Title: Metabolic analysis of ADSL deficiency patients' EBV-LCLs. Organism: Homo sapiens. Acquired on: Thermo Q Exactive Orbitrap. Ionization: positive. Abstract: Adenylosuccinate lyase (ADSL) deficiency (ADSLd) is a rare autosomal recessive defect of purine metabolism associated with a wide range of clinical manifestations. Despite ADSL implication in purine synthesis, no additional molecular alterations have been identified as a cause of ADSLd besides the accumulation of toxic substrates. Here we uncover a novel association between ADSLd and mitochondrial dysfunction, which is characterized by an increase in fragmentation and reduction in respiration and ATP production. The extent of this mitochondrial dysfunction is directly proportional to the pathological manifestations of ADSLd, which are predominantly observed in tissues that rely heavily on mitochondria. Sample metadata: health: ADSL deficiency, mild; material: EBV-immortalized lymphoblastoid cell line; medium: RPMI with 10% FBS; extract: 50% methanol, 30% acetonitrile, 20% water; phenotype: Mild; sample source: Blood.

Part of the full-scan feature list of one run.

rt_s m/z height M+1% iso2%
1261 213.094 1.7e5 - -
1261 139.050 1.1e5 - -
1261 401.247 8.0e4 - -
1261 254.183 7.9e4 - -
1261 201.123 7.3e4 - -
1261 178.107 7.2e4 - -
1263 134.081 1.4e5 - -
1263 112.120 1.2e5 - -
1263 212.081 9.2e4 - -
1263 147.076 7.8e4 - -
1264 318.264 1.5e5 - -
1264 212.109 1.0e5 - -
1264 370.234 7.8e4 - -
1264 155.070 7.5e4 - -
1264 227.128 7.3e4 - -
1265 212.063 1.1e5 - -
1266 215.094 1.3e5 - -
1266 242.914 9.5e4 - -
1266 109.065 8.0e4 - -
1266 205.086 7.9e4 - -
1266 239.164 7.8e4 - -
1266 139.075 7.6e4 - -
1268 468.389 1.9e5 - -
1268 570.457 1.2e5 - -
1268 240.170 8.2e4 - -
1268 212.112 7.6e4 - -
1268 187.144 7.2e4 - -
1269 424.363 2.5e5 28 -
1269 540.447 1.4e5 - -
1269 512.416 1.1e5 - -
1269 343.295 8.3e4 - -
1269 242.139 7.4e4 - -
1269 326.196 7.3e4 - -
1270 482.405 3.3e5 - -
1270 526.431 2.2e5 - -
1270 300.180 1.0e5 - -
1270 212.081 1.0e5 - -
1270 221.154 9.6e4 - -
1270 304.212 8.1e4 - -
1270 286.165 8.0e4 - -
1270 193.122 7.5e4 - -
1270 196.097 7.4e4 - -
1270 266.175 7.4e4 - -
1272 98.984 4.2e5 - -
1272 223.133 1.3e5 - -
1272 330.217 1.1e5 - -
1272 182.081 7.9e4 - -
1272 298.165 7.8e4 - -
1272 258.170 7.8e4 - -
1273 438.379 4.6e5 32 -
1273 251.175 2.6e5 20 -
1273 496.421 2.2e5 - -
1273 380.337 2.1e5 - -
1273 406.222 1.1e5 - -
1273 307.190 1.0e5 - -
1273 261.160 9.7e4 - -
1273 240.159 9.4e4 - -
1273 201.160 7.8e4 - -
1273 354.227 7.2e4 - -
1274 452.395 3.1e5 33 -
1274 251.164 1.8e5 - -
1274 207.138 9.6e4 - -
1274 169.086 9.4e4 - -
1274 269.175 8.3e4 - -
1274 350.232 7.9e4 - -
1274 214.107 7.8e4 - -
1274 296.185 7.3e4 - -
1275 394.353 5.1e5 24 -
1275 197.117 2.7e5 - -
1275 237.196 2.3e5 - -
1275 316.188 1.7e5 - -
1275 225.148 1.5e5 - -
1275 267.159 1.3e5 - -
1275 313.191 1.1e5 - -
1275 109.101 1.0e5 - -
1275 265.143 1.0e5 - -
1275 282.170 9.6e4 - -
1275 253.143 8.5e4 - -
1275 220.133 8.4e4 - -
1275 231.134 8.4e4 - -
1275 201.112 7.9e4 - -
1275 209.117 7.8e4 - -
1275 366.227 7.7e4 - -
1275 270.170 7.6e4 - -
1275 352.212 7.3e4 - -
1275 333.300 7.2e4 - -
1275 382.222 7.2e4 - -
1277 235.169 1.2e5 - -
1277 237.148 1.1e5 - -
1277 254.175 1.0e5 - -
1277 238.144 9.5e4 - -
1277 293.174 9.2e4 - -
1277 141.091 8.2e4 - -
1277 254.994 8.2e4 - -
1277 317.211 8.1e4 - -
1277 183.113 7.5e4 - -
1277 125.096 7.5e4 - -
1277 247.227 7.4e4 - -
1278 408.368 3.2e5 29 -
1278 230.248 1.0e5 - -
